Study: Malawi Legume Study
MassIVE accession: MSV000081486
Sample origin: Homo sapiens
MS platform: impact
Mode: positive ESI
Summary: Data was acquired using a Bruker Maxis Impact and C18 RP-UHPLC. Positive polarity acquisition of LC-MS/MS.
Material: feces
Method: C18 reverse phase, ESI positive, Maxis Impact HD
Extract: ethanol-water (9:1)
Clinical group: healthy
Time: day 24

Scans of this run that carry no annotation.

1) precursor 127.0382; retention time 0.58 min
#peak_mz	Rel. Int. %
81.0723	5
84.9628	42
104.9660	7
108.9871	5
110.9764	10
127.0386	100

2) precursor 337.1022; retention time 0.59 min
#peak_mz	Rel. Int. %
134.8744	9
158.0931	5
165.0240	6
170.0930	10
176.1023	5
182.9554	5
188.1458	9
189.0913	5
190.1258	6
191.0095	4
194.0094	9
213.0708	8
221.0272	6
235.1447	7
236.0493	5
239.9728	5
245.1454	4
249.9952	5
264.0209	7
277.0009	4
282.1177	5
287.0438	6
291.9158	6
299.1573	12
309.8586	5
312.1646	5
314.0105	6
323.9763	6
327.9857	7
331.2176	8
333.1481	8
335.1708	5
335.2133	11
337.1028	100

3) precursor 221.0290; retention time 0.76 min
#peak_mz	Rel. Int. %
105.0346	8
119.0721	10
131.0789	9
142.9316	18
157.9580	8
158.0896	9
159.8963	7
170.9602	7
171.0169	8
171.1005	8
176.1042	100
177.0163	7
177.1122	7
184.9372	7
193.9950	6
216.9615	5
219.0893	7

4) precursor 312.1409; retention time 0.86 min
#peak_mz	Rel. Int. %
87.0258	4
93.0721	7
105.0661	6
120.0814	16
122.0186	4
131.0037	10
132.0792	5
140.0641	4
144.0827	5
145.0730	4
149.0585	23
166.0721	5
167.0273	5
178.0876	7
179.9681	6
188.0987	6
190.0875	5
202.0827	5
211.9411	4
214.9939	4
219.0152	7
221.0932	4
235.0162	5
248.1247	8
258.0740	5
261.0475	4
266.9141	5
267.0353	5
275.1809	5
275.2024	7
276.1245	23
294.0866	6
294.1324	100
295.1302	23
296.1452	5
310.1242	4

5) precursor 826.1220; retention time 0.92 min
#peak_mz	Rel. Int. %
129.0138	4
134.9976	3
146.0591	7
188.0679	13
202.9904	3
205.0965	19
206.0956	5
245.9217	3
274.9383	4
290.9222	3
291.9340	4
331.9463	3
333.9456	3
373.9635	3
386.9433	3
393.9403	4
405.0170	3
409.0454	3
416.9532	5
437.8631	4
453.3839	4
455.9946	4
462.7224	3
475.9905	4
480.4828	4
558.0121	5
620.6387	5
622.0294	100
623.0447	16
624.0311	5
633.5305	3
644.0161	4
690.9905	4
715.4442	4
748.0074	5
809.7300	4

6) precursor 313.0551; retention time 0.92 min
#peak_mz	Rel. Int. %
130.0636	12
145.0781	11
149.0133	5
149.0591	40
162.0915	6
177.9797	7
178.9795	6
179.0459	8
185.0958	6
193.0222	10
195.0294	5
197.0891	7
197.1307	8
203.1218	5
210.0266	6
211.0285	20
213.1222	8
216.1259	6
232.9628	7
248.0288	8
248.0627	5
248.1194	19
249.9156	8
257.0378	5
266.1215	6
272.1817	5
276.1236	19
277.1261	9
283.7855	8
288.0138	7
288.1152	6
294.1332	100
295.0406	10
295.1322	24
296.0166	6
313.0520	24

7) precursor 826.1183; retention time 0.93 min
#peak_mz	Rel. Int. %
107.0517	3
118.0645	4
163.0715	3
187.9498	2
188.0700	17
190.0745	2
203.0510	5
205.0945	30
206.0986	8
245.9346	3
250.9065	5
290.9238	2
350.9622	2
390.3937	2
393.9766	4
411.9919	3
418.4820	2
451.9801	2
457.9971	3
466.8950	3
499.0092	2
540.0257	3
551.5390	3
567.1193	3
591.0742	3
602.0089	2
610.2574	3
621.9414	4
622.0302	100
623.0403	15
637.8929	2
644.0311	3
666.6056	3
674.7228	3
707.4784	3
713.3736	3

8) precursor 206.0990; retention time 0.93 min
#peak_mz	Rel. Int. %
115.0524	4
118.0638	16
119.0681	3
132.0795	6
143.0717	3
144.0786	12
146.0594	33
147.0630	5
159.0903	8
170.0573	2
188.0694	100
189.0729	11

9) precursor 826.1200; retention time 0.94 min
#peak_mz	Rel. Int. %
130.0652	3
146.0560	4
188.0315	2
188.0680	10
196.9699	2
203.0460	3
205.0971	26
209.0623	2
299.0652	2
354.9417	2
375.8755	2
401.9449	2
412.4174	2
457.0050	3
464.2990	2
475.9947	4
485.9912	2
519.5162	3
540.0109	3
562.9935	2
611.5606	3
621.9104	4
622.0316	100
623.0306	16
644.0120	5
645.0215	3
653.1208	2
655.5027	3
678.7930	2
747.0178	2

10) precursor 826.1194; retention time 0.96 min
#peak_mz	Rel. Int. %
146.0586	11
187.0470	3
188.0658	10
189.0729	3
205.0644	4
205.0952	35
245.9348	3
252.0059	4
270.9820	3
271.9335	3
274.9309	4
309.9681	5
310.0162	4
331.9573	6
373.9509	3
389.0233	3
404.8629	3
413.9738	5
415.9782	4
427.4386	4
472.0498	3
476.9472	3
492.5046	3
495.4080	3
514.0509	3
540.0048	8
621.8110	3
622.0300	100
623.0366	18
624.0376	10
644.0195	6
664.5543	3
671.5851	3
681.1078	3
682.6203	4
747.0156	5

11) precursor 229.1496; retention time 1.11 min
#peak_mz	Rel. Int. %
74.9569	7
85.1045	7
86.0986	33
87.1067	6
116.0710	100
117.0742	8
123.1207	8
141.9848	7
151.9609	6
158.9983	7
168.9984	8
181.9547	11
183.9547	6
187.0475	7
187.9902	7
200.1663	14
204.9331	6
209.1882	6
210.1864	7
216.9713	7
229.1517	82

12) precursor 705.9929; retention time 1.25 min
#peak_mz	Rel. Int. %
174.8525	6
224.9503	6
244.9256	5
307.9533	4
331.8983	5
346.8549	4
364.0775	6
379.9632	6
393.3237	8
394.1834	6
418.4424	5
418.9319	5
419.9082	4
422.9059	7
442.0547	7
452.5144	5
484.9908	6
501.1782	5
523.5460	5
526.0004	5
537.9382	5
567.8578	11
574.7114	4
584.8714	5
592.6071	4
603.0234	6
607.8906	7
622.0042	6
643.8541	5
644.0154	100
644.2054	7
645.0270	14
648.2462	9
685.9003	5
690.0011	6
703.9579	5

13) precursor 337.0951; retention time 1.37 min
#peak_mz	Rel. Int. %
119.0021	82
133.0626	51
147.0408	51
149.0620	69
178.0334	51
192.0373	54
252.0513	64
252.9082	51
264.9719	51
275.7402	77
280.9353	54
295.0311	44
312.9291	77
331.2125	54
335.1623	41
335.1911	46
335.2398	100

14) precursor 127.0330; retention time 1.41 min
#peak_mz	Rel. Int. %
81.0738	20
84.0156	16
84.9622	100
102.9726	77
105.0275	19
108.0439	16
110.9763	13
124.0305	20

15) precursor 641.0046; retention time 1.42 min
#peak_mz	Rel. Int. %
141.0027	79
176.9561	66
208.9644	61
214.9834	68
224.9405	58
245.0780	47
262.8269	63
266.9269	92
309.9912	92
334.0726	53
357.2240	66
361.0077	92
385.8568	55
393.9657	55
394.4538	71
407.8627	55
413.0583	74
422.8044	63
423.2610	47
430.0063	61
451.9473	45
453.3271	74
503.8994	58
514.4164	68
557.9842	47
563.1590	53
572.2267	53
572.8644	58
574.8854	55
582.9732	71
601.6121	53
602.0100	100
603.0400	53
604.0263	58
623.0328	55
641.0020	47

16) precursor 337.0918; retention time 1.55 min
#peak_mz	Rel. Int. %
131.0025	39
143.0830	32
149.0133	18
194.0209	32
227.0690	29
264.0169	28
267.9991	18
273.0029	22
276.8983	28
281.9902	29
282.0229	100
282.9943	22
286.0220	24
298.9332	30
304.8789	24
311.9042	42
316.8779	20
329.2215	19

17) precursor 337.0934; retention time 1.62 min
#peak_mz	Rel. Int. %
84.9664	100
130.0658	62
136.9319	49
149.0144	67
196.0201	54
203.0369	59
236.0233	72
237.0511	41
249.0466	80
250.9422	46
279.9774	49
282.0049	51
289.1746	62
295.2206	67
300.8886	97
312.9049	62
333.2206	46
334.8796	64
335.0812	51
335.2158	51

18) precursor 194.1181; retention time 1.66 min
#peak_mz	Rel. Int. %
82.9340	5
89.0601	7
116.9678	5
120.0761	5
132.0248	7
135.0420	14
141.0546	9
149.0094	7
153.0124	6
161.0984	8
166.9840	6
176.0680	5
194.1147	100

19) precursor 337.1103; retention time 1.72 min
#peak_mz	Rel. Int. %
131.0008	100
151.0001	43
181.0801	54
182.9545	33
193.1269	30
202.9529	40
210.8711	30
225.0630	59
228.9799	57
236.1056	56
256.9081	60
265.0294	35
268.9385	29
270.0858	40
292.9669	29
296.8369	44
313.1692	46
314.8919	37
331.2122	68
334.8931	35
335.0635	32
335.2184	48

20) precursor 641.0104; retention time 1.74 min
#peak_mz	Rel. Int. %
126.0549	36
152.9297	32
157.0441	49
169.9846	51
172.0736	47
256.1275	42
295.0121	57
344.0278	38
352.9070	40
359.0787	49
373.0852	38
383.0126	38
393.7778	40
394.8666	43
406.4767	38
411.3874	57
433.8517	38
434.8513	40
452.9345	34
487.2144	47
492.1140	42
492.9338	57
514.1390	51
524.9313	32
538.0042	66
539.9964	36
553.2460	45
573.9617	38
585.2656	53
602.0670	42
641.0073	100

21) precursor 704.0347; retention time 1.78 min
#peak_mz	Rel. Int. %
230.1640	7
279.9518	5
310.9653	5
311.1240	5
329.8574	5
334.9390	8
343.9652	7
351.1889	5
352.8451	8
371.9683	6
379.9132	6
407.0177	5
414.9421	7
436.9516	5
463.0086	6
465.9942	7
486.0099	6
488.0082	6
505.5096	12
518.0219	5
520.0074	11
521.7288	8
551.4404	10
554.7253	12
588.2635	5
592.1904	7
598.9411	8
601.9815	6
602.0261	6
622.0254	14
640.7211	7
642.7129	5
643.9362	9
644.0146	100
644.9630	6
645.0153	21

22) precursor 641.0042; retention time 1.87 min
#peak_mz	Rel. Int. %
191.9230	44
209.0484	50
221.0184	46
248.8848	56
248.9137	60
282.0162	56
283.0379	46
290.0240	58
313.8690	50
330.9762	67
332.1526	46
350.0165	62
355.1044	71
376.0603	44
387.9459	44
406.3524	100
432.7731	50
433.0473	60
442.1322	62
453.0884	44
464.8000	50
469.2039	46
478.9747	50
495.4200	58
497.9897	44
521.1194	71
529.8436	60
532.6895	50
542.0850	46
543.1363	69
547.0632	48
578.2768	46
595.4531	58
596.4247	50
602.0367	62
641.0087	62

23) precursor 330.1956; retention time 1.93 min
#peak_mz	Rel. Int. %
85.0676	17
86.0990	91
98.0610	38
112.9888	22
117.9957	22
126.0546	53
129.0981	16
146.0927	21
149.0139	19
149.0568	30
155.1480	16
156.0791	71
170.1369	16
177.0036	30
183.1460	87
186.9889	23
190.9485	26
196.1181	38
201.0001	16
211.1373	55
225.1269	22
248.9022	17
255.1386	56
274.1532	100
275.1629	27
288.2062	16
302.0038	26
308.9822	48
313.1986	26
313.3037	18
321.1448	18
330.1974	36

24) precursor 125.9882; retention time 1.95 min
#peak_mz	Rel. Int. %
84.0473	5
84.9610	100
88.0235	8
102.9674	20
120.9822	10

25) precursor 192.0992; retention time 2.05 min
#peak_mz	Rel. Int. %
107.0711	5
109.0913	8
110.0600	6
121.9648	5
135.0426	5
139.9870	8
145.0017	4
146.9772	10
147.1271	6
150.0593	5
165.0852	5
181.0081	7
192.1001	100

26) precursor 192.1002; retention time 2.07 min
#peak_mz	Rel. Int. %
100.9894	6
132.0809	6
134.0624	6
135.0491	10
139.9766	5
147.0314	5
149.0855	5
167.9741	9
174.0876	7
180.9890	8
181.0805	7
181.2254	5
192.0988	100

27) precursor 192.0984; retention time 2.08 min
#peak_mz	Rel. Int. %
85.1011	6
128.0198	8
130.9914	6
132.9705	7
136.9507	8
140.9831	8
149.0090	7
150.0920	12
154.0304	11
154.9675	5
167.0247	9
167.9754	17
168.0215	8
170.9658	10
190.0153	11
192.0986	100

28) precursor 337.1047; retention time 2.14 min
#peak_mz	Rel. Int. %
95.0862	83
97.0274	54
147.0411	80
172.1498	49
180.0179	63
202.8916	49
212.9886	60
219.0988	69
223.0475	54
229.9443	51
233.9654	57
250.9628	100
282.8051	86
287.9980	49
289.1229	54
300.9460	57
313.1956	74
316.9581	60
318.9535	91
328.1793	89
332.2221	57

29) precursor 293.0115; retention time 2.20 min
#peak_mz	Rel. Int. %
84.9615	6
90.9658	7
120.0637	6
123.0806	7
143.1045	5
156.0132	7
171.0050	6
172.9515	6
216.9766	9
221.0392	5
227.0030	6
229.7653	5
251.0786	7
266.9534	5
269.9634	7
272.6951	5
274.1366	5
277.2079	5
281.0181	7
290.0248	10
291.1895	5
293.0103	100

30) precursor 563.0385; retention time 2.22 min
#peak_mz	Rel. Int. %
147.1212	2
155.9970	2
156.0100	4
173.1552	3
174.0478	3
188.0907	3
204.9768	3
211.1100	3
218.0860	3
230.0768	3
232.9406	2
271.0312	13
272.0061	4
273.0210	3
280.1176	2
293.0114	100
294.0109	13
295.0170	8
295.9743	3
299.8490	3
309.9859	3
311.0206	18
313.0147	2
333.9797	2
334.0379	2
345.0018	8
363.0055	7
367.9722	3
396.9734	4
401.0297	5
421.0200	3
423.0208	2
454.9949	2
461.9280	2
490.1928	3
506.9823	4
